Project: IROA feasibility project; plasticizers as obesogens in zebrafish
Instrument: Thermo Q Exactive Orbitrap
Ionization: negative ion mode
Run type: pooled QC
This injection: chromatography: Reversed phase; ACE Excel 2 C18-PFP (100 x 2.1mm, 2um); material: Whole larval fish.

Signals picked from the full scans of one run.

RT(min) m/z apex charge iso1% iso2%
17.04 101.014 1.7e4 - - -
17.04 194.035 1.5e4 - - -
17.05 127.018 6.3e4 - - -
17.05 195.055 2.1e4 - - -
17.05 185.034 2.0e4 - - -
17.05 76.006 3.5e4 - - -
17.05 110.012 2.6e4 - - -
17.05 122.012 2.0e4 - - -
17.05 92.117 1.9e4 - - -
17.05 146.072 1.8e4 - - -
17.05 90.098 1.7e4 - - -
17.05 153.033 1.6e4 - - -
17.05 221.059 1.8e4 - - -
17.05 163.039 1.5e4 - - -
17.05 149.036 1.2e4 - - -
17.06 105.046 7.3e4 - - -
17.06 168.044 6.5e4 - - -
17.06 104.038 4.6e4 - - -
17.06 112.007 1.2e4 - - -
17.06 93.045 5.3e4 - - -
17.06 83.001 2.0e4 - - -
17.06 102.022 6.2e4 - - -
17.06 152.939 1.4e4 - - -
17.07 81.004 1.2e4 - - -
17.07 108.949 1.5e4 - - -
17.07 89.987 1.0e4 - - -
17.08 128.047 1.1e4 - - -
17.09 85.004 8.3e4 - - -
17.09 112.023 1.1e4 - - -
17.09 87.019 5.8e4 - - -
17.09 112.015 2.0e4 - - -
17.10 80.974 2.8e4 - - -
17.10 82.971 1.3e4 - - -
17.11 114.007 1.4e4 - - -
17.11 124.944 1.1e4 - - -
17.11 117.010 1.1e4 - - -
17.14 93.009 8.1e4 - - -
17.15 115.051 1.4e4 - - -
